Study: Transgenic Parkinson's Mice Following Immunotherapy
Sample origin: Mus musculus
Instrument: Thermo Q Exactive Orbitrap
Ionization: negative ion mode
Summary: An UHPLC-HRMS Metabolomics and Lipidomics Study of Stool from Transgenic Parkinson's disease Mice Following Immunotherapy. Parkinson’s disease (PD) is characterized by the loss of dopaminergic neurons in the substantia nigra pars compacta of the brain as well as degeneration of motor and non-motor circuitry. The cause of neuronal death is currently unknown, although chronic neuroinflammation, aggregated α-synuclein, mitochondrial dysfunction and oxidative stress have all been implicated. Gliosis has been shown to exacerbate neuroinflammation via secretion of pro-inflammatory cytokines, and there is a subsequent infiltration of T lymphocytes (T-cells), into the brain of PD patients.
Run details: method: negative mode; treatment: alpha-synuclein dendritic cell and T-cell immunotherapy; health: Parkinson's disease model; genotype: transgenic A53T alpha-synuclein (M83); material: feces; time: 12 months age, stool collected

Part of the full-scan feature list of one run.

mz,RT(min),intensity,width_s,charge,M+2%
521.028,8.84,1.8e4,3,-,-
818.592,8.85,3.5e4,8,-,-
248.920,8.87,4.5e4,5,-,-
384.859,8.87,3.4e4,5,-,-
521.043,8.87,2.0e4,4,-,-
385.005,8.88,2.7e4,1,-,-
521.021,8.88,2.7e4,1,-,-
226.943,8.88,1.8e4,6,-,-
819.596,8.89,1.7e4,11,-,-
884.610,8.90,2.0e4,10,1,-
816.621,8.90,6.1e4,10,1,-
595.542,8.90,4.0e4,7,1,-
384.983,8.90,1.5e4,11,-,-
1744.684,8.91,1.5e4,15,-,-
818.632,8.92,1.5e4,8,-,-
384.849,8.93,1.7e4,5,-,-
520.775,8.93,1.7e4,3,-,-
436.877,8.93,1.5e4,8,-,-
249.012,8.95,1.9e4,16,-,-
521.067,8.95,1.4e4,2,-,-
1415.864,8.96,1.4e4,5,-,-
656.811,8.97,1.4e4,9,-,-
248.917,8.98,4.3e4,2,-,-
248.998,8.98,3.8e4,7,-,-
384.857,8.98,3.2e4,7,-,-
520.786,8.98,3.0e4,7,-,-
385.008,8.98,2.9e4,7,-,-
226.943,8.98,1.5e4,4,-,-
384.984,9.01,1.4e4,7,-,-
756.555,9.02,4.1e4,9,1,-
248.926,9.02,3.7e4,5,-,-
521.024,9.02,3.3e4,7,-,-
384.869,9.02,2.6e4,2,-,-
746.586,9.02,2.0e4,7,1,-
520.801,9.03,3.3e4,5,-,-
730.541,9.03,2.3e4,7,-,-
652.551,9.04,1.7e4,9,-,-
521.007,9.04,1.6e4,3,-,-
721.544,9.04,2.2e4,10,-,-
1146.528,9.04,1.9e4,8,-,-
679.531,9.04,1.5e4,6,-,-
1010.555,9.05,2.8e4,7,1,-
288.900,9.05,1.4e4,27,-,-
248.974,9.06,6.8e4,12,-,-
792.937,9.06,1.7e4,3,-,-
942.566,9.06,2.9e4,6,1,-
678.526,9.06,2.8e4,7,-,-
520.985,9.06,1.5e4,16,-,-
610.540,9.07,1.6e4,6,-,-
226.994,9.07,1.4e4,26,-,-
809.602,9.08,2.8e4,7,-,-
248.990,9.09,1.8e4,9,-,-
638.040,9.10,1.5e4,18,-,-
248.935,9.10,2.1e4,15,-,-
248.920,9.11,4.1e4,7,-,-
248.997,9.11,4.1e4,5,-,-
521.021,9.11,3.6e4,5,-,-
385.006,9.11,3.2e4,5,-,-
636.042,9.11,1.5e4,27,-,-
856.665,9.11,1.4e4,7,-,-
537.489,9.12,3.7e4,7,1,-
773.607,9.12,1.6e4,7,-,-
249.002,9.13,3.6e4,7,-,-
855.661,9.13,3.0e4,8,-,-
521.036,9.13,2.9e4,6,-,-
385.015,9.13,2.7e4,5,-,-
248.924,9.15,2.4e4,6,-,-
384.865,9.15,1.8e4,4,-,-
696.098,9.15,1.5e4,25,-,-
249.005,9.16,2.8e4,5,-,-
385.020,9.16,2.1e4,5,-,-
772.602,9.17,2.3e4,8,-,-
672.578,9.18,1.5e4,4,-,-
730.060,9.18,1.4e4,33,-,-
549.525,9.19,5.2e4,7,1,-
740.566,9.19,2.3e4,8,1,-
271.228,9.19,1.4e4,8,-,-
248.989,9.19,2.2e4,4,-,-
520.997,9.19,1.9e4,4,-,-
384.991,9.19,1.6e4,4,-,-
855.519,9.21,1.9e4,6,-,-
1744.682,9.21,1.5e4,12,-,-
786.527,9.22,2.8e4,5,-,-
990.487,9.22,2.6e4,6,-,-
1352.736,9.22,1.8e4,171,-,-
1242.281,9.22,1.7e4,5,-,-
1126.463,9.22,1.6e4,6,-,-
385.000,9.22,1.4e4,2,-,-
854.513,9.23,4.0e4,6,-,-
922.503,9.23,1.4e4,5,-,-
832.533,9.24,3.7e4,7,1,-
853.565,9.24,3.0e4,7,-,-
248.930,9.24,2.3e4,4,-,-
892.855,9.24,1.8e4,11,-,-
286.027,9.24,1.5e4,33,-,-
1268.771,9.24,1.5e4,12,-,-
827.551,9.24,1.5e4,4,-,-
787.531,9.24,1.4e4,4,-,-
996.822,9.25,4.7e4,74,-,-
1608.709,9.25,3.2e4,199,-,-
786.584,9.25,3.1e4,7,-,-
538.883,9.25,2.5e4,52,-,-
657.074,9.25,2.5e4,17,-,-
1243.280,9.25,1.7e4,5,-,-
809.841,9.25,2.2e4,35,-,-
792.937,9.25,2.0e4,5,-,-
1331.747,9.25,1.9e4,15,-,-
385.019,9.25,1.9e4,3,-,-
759.563,9.26,2.7e4,7,-,-
351.843,9.26,1.5e4,23,-,-
730.819,9.26,1.5e4,36,-,-
262.075,9.26,1.4e4,8,-,-
785.580,9.26,4.8e4,8,-,-
314.083,9.26,2.8e4,326,-,-
812.806,9.26,1.6e4,6,-,-
572.925,9.26,1.4e4,5,-,-
1088.745,9.26,1.4e4,2,-,-
1132.798,9.27,2.7e4,28,-,-
520.985,9.27,1.6e4,25,-,-
800.819,9.27,1.5e4,6,-,-
870.806,9.27,1.4e4,18,-,-
647.056,9.27,1.4e4,73,-,-
210.884,9.27,1.4e4,4,-,-
248.994,9.28,2.5e4,5,-,-
669.060,9.28,2.1e4,12,-,-
631.041,9.28,1.7e4,26,-,-
795.868,9.28,1.6e4,23,-,-
876.823,9.28,1.5e4,200,-,-
563.550,9.28,6.3e4,7,1,-
732.793,9.28,4.1e4,10,-,-
810.806,9.28,3.1e4,7,-,-
756.879,9.28,3.0e4,12,-,-
610.613,9.28,2.0e4,6,-,-
647.119,9.28,1.9e4,18,-,-
1100.781,9.28,1.9e4,19,-,-
436.877,9.28,1.8e4,12,-,-
575.137,9.28,1.6e4,35,-,-
945.816,9.28,1.4e4,18,-,-
248.998,9.29,4.0e4,4,-,-
1122.770,9.29,3.5e4,230,-,-
248.926,9.29,3.2e4,3,-,-
622.535,9.29,2.1e4,7,-,-
777.539,9.29,2.1e4,7,-,-
1473.737,9.29,1.8e4,52,-,-
742.080,9.29,1.5e4,2,-,-
794.982,9.29,1.4e4,8,-,-
520.789,9.29,2.8e4,4,-,-
736.788,9.29,2.2e4,10,-,-
934.788,9.29,1.9e4,99,-,-
861.851,9.29,1.8e4,42,-,-
630.113,9.29,1.6e4,46,-,-
533.089,9.29,1.5e4,89,-,-
626.548,9.30,4.4e4,7,1,-
636.889,9.30,2.0e4,8,-,-
613.094,9.30,1.7e4,26,-,-
706.120,9.30,1.6e4,46,-,-
940.792,9.30,1.6e4,6,-,-
908.778,9.30,1.4e4,140,-,-
681.558,9.31,4.6e4,7,-,-
385.014,9.31,3.1e4,5,-,-
734.792,9.31,3.1e4,8,-,-
521.040,9.31,3.0e4,3,-,-
601.527,9.31,2.9e4,7,-,-
1188.752,9.31,2.3e4,11,-,-
723.803,9.31,1.8e4,12,-,-
1605.106,9.31,1.6e4,8,-,-
1366.714,9.31,1.6e4,66,-,-
637.130,9.31,1.6e4,14,-,-
745.009,9.31,1.6e4,29,-,-
269.212,9.31,1.4e4,179,-,-
654.569,9.31,3.9e4,7,1,-
384.873,9.32,1.8e4,5,-,-
767.110,9.32,1.7e4,35,-,-
527.871,9.32,1.5e4,30,-,-
271.228,9.32,1.5e4,2,-,-
520.834,9.32,1.4e4,3,-,-
784.830,9.32,1.4e4,7,-,-
677.374,9.33,2.9e4,3,-,-
520.798,9.33,2.7e4,2,-,-
1088.746,9.33,1.6e4,4,-,-
952.770,9.33,2.0e4,10,-,-
298.957,9.35,1.6e4,230,-,-
639.127,9.35,1.5e4,11,-,-
712.839,9.35,1.4e4,22,-,-
520.790,9.38,1.6e4,4,-,-
385.006,9.39,3.1e4,2,-,-
248.927,9.39,2.5e4,4,-,-
384.854,9.39,1.8e4,4,-,-
751.411,9.41,1.4e4,17,-,-
724.571,9.43,3.4e4,7,1,-
692.544,9.43,1.6e4,6,-,-
385.014,9.44,2.4e4,5,-,-
521.033,9.44,2.1e4,5,-,-
384.864,9.44,2.6e4,6,-,-
703.561,9.45,1.9e4,18,-,-
956.666,9.49,3.7e4,7,1,-
842.670,9.49,2.4e4,8,1,-
792.597,9.49,1.8e4,10,3,-
226.944,9.50,1.5e4,12,-,-
384.857,9.53,2.7e4,6,-,-
249.005,9.54,3.1e4,9,-,-
520.789,9.54,2.4e4,3,-,-
521.041,9.54,2.3e4,5,-,-
248.993,9.54,1.6e4,4,-,-
816.656,9.54,2.9e4,7,-,-
930.650,9.55,5.1e4,8,1,21
652.587,9.55,2.0e4,7,1,-
248.914,9.55,1.8e4,6,-,-
1268.772,9.57,1.6e4,44,-,-
385.007,9.58,2.7e4,5,-,-
521.022,9.58,2.5e4,5,-,-
817.660,9.59,1.4e4,7,-,-
1602.693,9.59,1.4e4,26,-,-
248.974,9.60,6.9e4,5,-,-
520.777,9.63,1.6e4,7,-,-
248.917,9.64,2.7e4,4,-,-
384.853,9.64,2.0e4,4,-,-
846.668,9.69,3.7e4,8,1,-
249.005,9.69,2.4e4,9,-,-
384.998,9.70,1.9e4,5,-,-
623.573,9.70,1.9e4,9,1,-
521.009,9.70,1.7e4,4,-,-
249.000,9.72,3.8e4,10,-,-
385.013,9.77,2.8e4,8,-,-
521.034,9.77,2.4e4,6,-,-
656.931,9.77,2.1e4,9,-,-
248.996,9.79,3.9e4,3,-,-
248.920,9.79,3.7e4,9,-,-
385.005,9.79,2.9e4,3,-,-
384.858,9.79,2.6e4,8,-,-
248.929,9.79,2.5e4,3,-,-
384.874,9.79,1.8e4,6,-,-
750.586,9.80,2.6e4,9,-,-
857.675,9.82,4.3e4,10,1,-
656.839,9.83,1.8e4,13,-,-
248.935,9.83,1.7e4,16,-,-
706.559,9.85,1.8e4,7,1,-
1744.685,9.86,1.8e4,136,-,-
831.660,9.86,1.6e4,9,-,-
591.535,9.87,1.8e4,9,-,-
248.974,9.87,6.6e4,11,-,-
888.678,9.87,2.0e4,8,1,-
249.000,9.88,4.2e4,5,-,-
521.032,9.88,2.7e4,3,-,-
520.778,9.88,1.8e4,3,-,-
385.011,9.89,3.2e4,3,-,-
227.013,9.89,1.6e4,8,-,-
226.990,9.91,3.0e4,297,-,-
248.935,9.91,1.7e4,6,-,-
685.564,9.91,1.6e4,8,-,-
726.627,9.92,3.1e4,9,1,-
565.520,9.92,1.7e4,9,-,-
384.852,9.92,2.3e4,6,-,-
944.668,9.92,1.7e4,8,-,-
248.918,9.93,3.2e4,4,-,-
249.006,9.93,1.9e4,2,-,-
385.023,9.93,1.4e4,2,-,-
876.679,9.95,4.7e4,9,-,-
248.923,9.95,3.1e4,6,-,-
520.799,9.95,2.2e4,6,-,-
712.610,9.96,2.3e4,8,-,-
701.614,9.96,2.0e4,9,-,-
780.598,9.97,6.0e4,8,-,-
769.602,9.97,5.0e4,8,1,-
248.998,9.97,2.5e4,4,-,-
385.007,9.97,1.7e4,4,-,-
521.023,9.97,1.6e4,3,-,-
781.601,9.99,3.0e4,8,-,-
877.682,9.99,2.8e4,9,1,-
700.610,10.00,4.4e4,8,-,-
799.820,10.01,1.4e4,46,-,-
226.994,10.03,1.6e4,231,-,-
656.839,10.05,1.6e4,6,-,-
436.877,10.05,1.4e4,17,-,-
248.917,10.06,3.0e4,5,-,-
248.935,10.06,1.6e4,3,-,-
385.017,10.07,2.3e4,11,-,-
248.932,10.12,1.9e4,3,-,-
627.560,10.13,2.2e4,8,-,-
648.853,10.14,1.6e4,78,-,-
706.516,10.14,1.5e4,7,-,-
964.806,10.14,2.1e4,93,-,-
249.002,10.15,3.8e4,9,-,-
520.802,10.15,3.0e4,7,-,-
751.565,10.15,2.8e4,8,1,-
521.035,10.15,2.5e4,8,-,-
870.805,10.15,1.4e4,36,-,-
248.925,10.16,3.3e4,8,-,-
376.068,10.16,2.9e4,204,-,-
248.992,10.16,2.3e4,12,-,-
591.582,10.16,1.6e4,9,-,-
735.845,10.16,1.5e4,189,-,-
520.781,10.16,2.5e4,6,-,-
812.625,10.16,2.1e4,9,-,-
248.998,10.18,4.5e4,10,-,-
779.623,10.18,2.2e4,10,-,-
656.931,10.18,2.1e4,5,-,-
1472.735,10.20,6.4e4,247,-,-
709.582,10.20,2.0e4,9,-,-
1210.745,10.20,1.4e4,46,-,-
778.618,10.21,4.2e4,10,-,-
710.631,10.21,1.6e4,9,1,-
1124.769,10.21,1.5e4,97,-,-
795.868,10.22,1.4e4,17,-,-
760.609,10.22,1.4e4,8,-,-
248.919,10.24,3.9e4,15,-,-
249.004,10.24,3.8e4,4,2,-
385.021,10.24,2.9e4,2,-,-
384.855,10.24,2.8e4,15,-,-
521.044,10.24,2.5e4,6,-,-
520.784,10.24,2.1e4,8,-,-
656.931,10.25,1.8e4,3,-,-
684.616,10.26,3.0e4,9,1,-
656.840,10.30,1.7e4,6,-,-
384.859,10.30,2.5e4,6,-,-
385.007,10.32,2.3e4,8,-,-
521.021,10.32,2.1e4,8,-,-
249.006,10.32,2.0e4,3,-,-
248.935,10.35,1.7e4,35,-,-
248.974,10.36,5.9e4,3,-,-
248.925,10.36,2.3e4,4,-,-
808.628,10.38,1.5e4,8,-,-
958.682,10.38,3.8e4,9,1,-
385.019,10.38,2.0e4,6,-,-
521.042,10.38,1.8e4,6,-,-
248.997,10.39,2.9e4,3,-,-
385.005,10.39,2.1e4,6,-,-
521.021,10.39,1.8e4,3,-,-
656.931,10.40,1.9e4,6,-,-
714.627,10.40,2.1e4,10,-,-
1394.720,10.40,1.5e4,84,-,-
680.619,10.41,2.2e4,9,1,-
844.687,10.41,1.9e4,9,1,-
248.993,10.43,2.2e4,7,-,-
356.105,10.43,1.7e4,4,-,-
248.974,10.43,6.7e4,7,-,-
248.985,10.43,1.6e4,18,-,-
782.613,10.44,4.5e4,9,1,-
226.969,10.44,2.3e4,251,-,-
656.840,10.45,1.8e4,3,-,-
248.924,10.47,2.8e4,4,-,-
384.865,10.47,2.0e4,6,-,-
249.001,10.48,5.0e4,10,-,-
227.015,10.48,2.0e4,16,-,-
1473.738,10.48,1.9e4,180,-,-
248.921,10.49,4.0e4,9,-,-
248.974,10.51,6.5e4,3,-,-
1048.767,10.52,1.4e4,4,-,-
385.014,10.53,3.7e4,7,-,-
521.033,10.53,3.2e4,7,-,-
384.850,10.53,2.2e4,7,-,-
520.800,10.53,2.2e4,10,-,-
248.929,10.53,1.5e4,13,-,-
656.839,10.54,1.4e4,4,-,-
248.990,10.55,1.9e4,4,-,-
249.005,10.56,3.0e4,4,-,-
520.789,10.56,2.5e4,9,-,-
248.997,10.56,2.4e4,5,-,-
385.019,10.56,2.3e4,4,-,-
521.043,10.56,1.9e4,4,-,-
385.006,10.56,1.8e4,5,-,-
248.931,10.56,1.5e4,6,-,-
521.022,10.56,1.5e4,5,-,-
874.699,10.58,1.4e4,8,-,-
356.105,10.58,1.6e4,3,-,-
1006.734,10.59,3.7e4,14,1,27
656.931,10.60,1.8e4,7,-,-
248.998,10.63,3.7e4,6,-,-
385.007,10.63,2.7e4,8,-,-
520.787,10.63,2.5e4,6,-,-
521.023,10.63,2.4e4,6,-,-
385.020,10.63,1.9e4,6,-,-
521.044,10.63,1.6e4,6,-,-
227.011,10.63,1.6e4,9,-,-
248.920,10.63,3.9e4,6,-,-
384.857,10.63,2.9e4,6,-,-
249.004,10.63,2.5e4,8,-,-
226.943,10.63,1.6e4,6,-,-
708.117,10.65,1.4e4,85,-,-
248.926,10.68,1.6e4,5,-,-
248.974,10.68,6.6e4,17,-,-
864.662,10.69,4.6e4,12,-,-
656.931,10.69,2.1e4,3,-,-
778.618,10.71,3.5e4,11,-,-
767.622,10.71,2.2e4,9,-,-
930.643,10.72,3.2e4,12,-,-
248.923,10.72,2.7e4,6,-,-
384.863,10.72,1.9e4,7,-,-
760.609,10.72,1.8e4,9,-,-
931.645,10.75,1.8e4,12,-,-
656.839,10.75,1.6e4,7,-,-
766.618,10.76,3.8e4,11,-,-
520.800,10.78,1.8e4,11,-,-
734.592,10.78,2.4e4,10,-,-
779.623,10.78,1.7e4,12,-,-
248.927,10.80,2.1e4,6,-,-
249.012,10.80,1.6e4,2,-,-
248.989,10.80,1.5e4,17,-,-
248.999,10.81,2.9e4,3,-,-
248.917,10.81,2.6e4,1,-,-
